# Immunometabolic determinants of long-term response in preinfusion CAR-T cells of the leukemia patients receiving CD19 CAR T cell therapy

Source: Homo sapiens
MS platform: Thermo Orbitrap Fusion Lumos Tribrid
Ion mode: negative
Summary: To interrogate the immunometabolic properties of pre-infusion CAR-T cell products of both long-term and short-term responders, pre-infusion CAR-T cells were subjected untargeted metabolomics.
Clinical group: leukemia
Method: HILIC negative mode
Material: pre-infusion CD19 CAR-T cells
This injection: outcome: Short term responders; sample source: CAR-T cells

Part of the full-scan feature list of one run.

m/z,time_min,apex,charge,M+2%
162.839,11.68,2.3e5,-,-
91.030,11.68,1.6e5,-,-
186.866,11.68,3.5e4,-,-
83.050,11.68,3.0e4,-,-
186.884,11.68,2.9e4,-,-
87.009,11.69,2.5e5,-,-
202.090,11.70,1.6e5,-,-
126.031,11.70,2.9e4,-,-
160.842,11.71,2.3e5,-,-
73.029,11.72,1.7e5,-,-
164.836,11.72,7.6e4,-,-
112.015,11.72,6.4e4,-,-
91.030,11.75,1.5e5,-,-
88.004,11.79,2.5e5,-,-
202.472,11.79,3.3e4,-,-
201.683,11.81,4.0e4,-,-
314.905,11.81,3.6e4,-,-
85.004,11.84,2.3e5,-,-
91.030,11.84,1.6e5,-,-
336.887,11.84,5.7e4,-,-
113.021,11.84,3.3e4,-,-
273.891,11.85,3.1e4,-,-
121.030,11.87,2.9e5,-,-
88.004,11.88,2.3e5,-,-
201.686,11.88,4.4e4,-,-
177.903,11.89,4.5e4,-,-
202.055,11.89,4.3e4,-,-
338.899,11.89,3.8e4,-,-
274.887,11.90,3.4e4,-,-
156.925,11.91,3.7e4,-,-
198.984,11.92,5.5e4,-,-
295.005,11.93,2.8e4,-,-
85.004,11.94,3.0e5,-,-
88.004,11.94,2.3e5,-,-
91.030,11.94,1.6e5,-,-
202.090,11.95,1.8e5,-,-
147.012,11.95,1.2e5,-,-
119.017,11.97,2.4e5,-,-
334.873,11.97,7.1e4,-,-
215.877,11.97,3.5e4,-,-
202.057,11.99,6.0e4,-,-
213.001,12.00,3.1e4,-,-
243.006,12.01,7.1e4,-,-
119.017,12.03,2.6e5,-,-
91.030,12.04,1.5e5,-,-
202.472,12.04,3.3e4,-,-
202.061,12.05,1.8e5,-,-
201.682,12.06,3.8e4,-,-
213.880,12.06,7.8e4,-,-
358.909,12.06,3.1e4,-,-
115.040,12.08,1.8e5,1,-
154.928,12.08,9.7e4,-,-
201.685,12.08,5.1e4,-,-
265.929,12.08,2.9e4,-,-
202.090,12.12,2.2e5,-,-
187.861,12.14,8.2e4,-,-
202.060,12.18,9.1e4,-,-
189.858,12.18,5.2e4,-,-
202.476,12.20,3.5e4,-,-
91.030,12.22,1.4e5,-,-
210.931,12.22,7.7e4,-,-
201.682,12.23,3.8e4,-,-
115.040,12.23,2.0e5,-,-
111.020,12.24,2.7e5,-,-
112.999,12.24,2.7e5,-,-
88.004,12.24,2.4e5,-,-
202.055,12.26,6.6e4,-,-
181.947,12.26,6.2e4,-,-
202.050,12.26,4.0e4,-,-
202.060,12.28,1.1e5,-,-
202.473,12.30,4.3e4,-,-
91.030,12.33,1.4e5,-,-
202.106,12.33,3.8e4,-,-
201.685,12.34,5.3e4,-,-
332.884,12.34,3.2e4,-,-
208.934,12.36,1.8e5,-,-
202.047,12.36,4.0e4,-,-
398.931,12.37,3.6e4,-,-
202.060,12.38,1.1e5,-,-
350.850,12.38,3.1e4,-,-
314.873,12.41,4.0e4,-,-
434.861,12.41,7.2e4,-,-
202.053,12.43,4.1e4,-,-
112.989,12.44,4.8e4,-,-
92.928,12.50,1.0e5,-,-
202.089,12.52,2.2e5,-,-
257.819,12.52,3.9e4,-,-
202.475,12.53,4.9e4,-,-
202.045,12.53,3.2e4,-,-
286.912,12.54,4.0e4,-,-
201.352,12.55,3.5e4,-,-
202.809,12.55,3.2e4,-,-
202.060,12.57,1.1e5,-,-
202.090,12.62,2.2e5,-,-
112.989,12.62,5.3e4,-,-
201.682,12.63,4.1e4,-,-
112.999,12.66,2.4e5,-,-
94.925,12.67,8.7e4,-,-
370.869,12.68,4.5e4,-,-
202.048,12.70,4.7e4,-,-
227.201,12.75,3.4e4,-,-
115.040,12.76,1.9e5,-,-
235.954,12.76,3.9e4,-,-
119.947,12.77,1.9e5,-,-
202.089,12.78,1.6e5,-,-
112.999,12.84,2.3e5,-,-
112.988,12.84,6.0e4,-,-
106.041,12.86,4.3e4,-,-
202.472,12.87,4.2e4,-,-
202.061,12.89,1.4e5,-,-
317.902,12.89,3.0e4,-,-
201.686,12.90,4.7e4,-,-
112.989,12.93,6.3e4,-,-
106.041,12.94,3.7e4,-,-
202.089,12.95,1.8e5,-,-
112.988,12.95,5.3e4,-,-
202.090,12.97,2.7e5,-,-
201.907,12.98,4.8e4,-,-
112.999,13.01,2.4e5,-,-
202.054,13.02,7.0e4,-,-
112.989,13.04,6.3e4,-,-
201.684,13.06,5.0e4,-,-
202.115,13.06,2.8e4,-,-
178.292,13.11,3.0e4,-,-
202.476,13.15,4.4e4,-,-
216.854,13.15,2.8e4,-,-
236.953,13.16,8.8e4,-,-
112.989,13.16,7.6e4,-,-
136.892,13.16,5.3e4,-,-
202.089,13.17,2.7e5,-,-
169.834,13.17,4.1e4,-,-
255.822,13.17,4.0e4,-,-
106.041,13.20,7.5e4,-,-
91.030,13.21,1.3e5,-,-
112.989,13.22,7.3e4,-,-
202.473,13.22,5.7e4,-,-
202.090,13.23,2.5e5,-,-
202.109,13.23,3.1e4,-,-
202.048,13.24,3.8e4,-,-
202.099,13.31,8.5e4,-,-
112.990,13.31,7.8e4,-,-
91.030,13.32,1.3e5,-,-
106.041,13.36,3.4e4,-,-
201.686,13.38,5.3e4,3,-
134.865,13.38,3.6e4,-,-
202.037,13.38,3.6e4,-,-
132.868,13.39,5.4e4,-,-
202.049,13.40,5.0e4,-,-
202.115,13.40,3.5e4,-,-
167.837,13.42,3.5e4,-,-
112.999,13.43,2.3e5,-,-
202.475,13.43,6.4e4,-,-
202.061,13.47,1.8e5,-,-
202.044,13.48,4.9e4,-,-
201.352,13.48,4.6e4,-,-
202.809,13.48,4.0e4,-,-
75.009,13.49,3.2e5,-,-
202.057,13.50,8.0e4,-,-
116.934,13.50,3.1e4,-,-
112.989,13.51,9.1e4,-,-
202.106,13.54,4.4e4,-,-
202.058,13.62,1.2e5,-,-
202.472,13.62,5.4e4,-,-
106.041,13.62,4.1e4,-,-
202.051,13.63,4.6e4,-,-
202.090,13.66,2.6e5,-,-
202.037,13.67,4.7e4,-,-
116.934,13.68,3.8e4,-,-
202.476,13.69,4.9e4,-,-
202.809,13.71,3.5e4,-,-
112.999,13.72,2.4e5,-,-
202.055,13.73,9.8e4,-,-
294.993,13.73,6.7e4,-,-
123.902,13.76,1.1e5,-,-
75.009,13.77,3.0e5,-,-
178.292,13.77,3.4e4,-,-
202.048,13.79,7.0e4,-,-
125.900,13.80,4.4e4,-,-
201.352,13.81,3.5e4,-,-
202.090,13.88,3.0e5,-,-
112.988,13.88,9.2e4,-,-
112.989,13.88,8.8e4,-,-
202.045,13.89,6.9e4,-,-
197.049,13.94,2.8e4,-,-
202.473,13.95,6.8e4,-,-
116.934,13.95,3.8e4,-,-
106.041,13.98,3.9e4,-,-
202.037,14.00,4.2e4,-,-
202.061,14.02,1.9e5,-,-
112.990,14.03,9.4e4,-,-
202.058,14.03,1.2e5,-,-
202.476,14.03,6.0e4,-,-
113.024,14.08,6.0e4,-,-
112.989,14.11,1.0e5,-,-
85.007,14.12,2.9e4,-,-
112.990,14.13,1.1e5,-,-
112.991,14.16,5.9e4,-,-
155.009,14.16,3.0e4,-,-
201.683,14.18,7.8e4,-,-
125.900,14.18,4.1e4,-,-
202.058,14.19,1.4e5,-,-
75.009,14.24,3.2e5,-,-
329.152,14.25,2.9e4,-,-
202.109,14.28,5.0e4,-,-
201.907,14.28,3.5e4,-,-
312.908,14.28,3.1e4,-,-
288.002,14.29,3.2e4,-,-
127.051,14.29,2.9e4,-,-
297.243,14.31,1.1e5,-,-
116.025,14.32,2.3e5,-,-
91.030,14.32,1.4e5,-,-
331.140,14.32,3.0e4,-,-
112.981,14.34,3.7e4,-,-
202.054,14.35,1.0e5,-,-
136.991,14.35,1.0e5,-,-
330.919,14.35,8.7e4,-,-
171.103,14.37,1.8e5,-,-
288.002,14.39,3.8e4,-,-
259.920,14.40,3.1e4,-,-
112.981,14.42,3.4e4,-,-
144.992,14.43,3.2e4,-,-
113.994,14.44,6.5e4,-,-
202.092,14.46,3.2e5,-,-
202.061,14.48,2.3e5,-,-
202.047,14.48,1.1e5,-,-
173.004,14.48,1.1e5,-,-
202.115,14.48,5.0e4,-,-
129.056,14.50,2.4e5,1,-
113.994,14.50,8.7e4,-,-
154.947,14.50,3.0e5,-,-
202.057,14.50,1.1e5,-,-
125.900,14.50,3.9e4,-,-
202.475,14.53,9.0e4,-,-
112.981,14.53,3.9e4,-,-
112.989,14.55,8.6e4,-,-
116.934,14.55,3.5e4,-,-
169.834,14.55,2.9e4,-,-
202.472,14.58,3.9e4,-,-
309.101,14.58,2.9e4,-,-
202.054,14.58,8.0e4,-,-
113.024,14.58,5.5e4,-,-
75.009,14.59,3.0e5,-,-
113.994,14.60,9.9e4,-,-
202.061,14.61,1.6e5,-,-
116.934,14.65,3.1e4,-,-
117.929,14.66,2.1e5,-,-
143.071,14.66,1.5e5,-,-
160.911,14.66,9.5e4,-,-
258.965,14.66,3.1e4,-,-
114.936,14.68,7.4e4,-,-
201.682,14.69,5.8e4,-,-
112.990,14.71,7.0e4,-,-
328.168,14.72,2.9e4,-,-
157.051,14.73,8.7e4,-,-
265.938,14.73,2.8e4,-,-
112.990,14.74,9.1e4,-,-
155.071,14.74,7.4e4,-,-
85.006,14.74,3.4e4,-,-
325.184,14.75,1.7e5,-,-
202.106,14.75,5.9e4,-,-
336.935,14.75,2.9e4,-,-
156.998,14.76,7.6e4,-,-
150.056,14.76,2.8e4,-,-
288.002,14.77,4.9e4,-,-
85.007,14.77,2.9e4,-,-
116.934,14.80,2.8e4,-,-
133.051,14.81,2.8e4,-,-
112.999,14.84,2.6e5,-,-
160.936,14.84,2.0e5,-,-
336.898,14.84,1.4e5,-,-
201.686,14.85,8.5e4,3,-
93.009,14.89,2.3e5,-,-
201.150,14.89,2.8e4,-,-
72.993,14.89,1.4e5,-,-
102.010,14.89,6.3e4,-,-
112.981,14.89,4.6e4,-,-
290.969,14.91,2.7e5,-,-
115.004,14.91,7.3e4,-,-
75.009,14.94,3.1e5,-,-
82.030,14.94,5.1e4,-,-
112.982,14.94,3.3e4,-,-
294.179,14.95,1.4e5,-,-
131.035,14.95,1.1e5,-,-
115.040,14.96,2.5e5,-,-
286.000,14.98,2.0e5,-,-
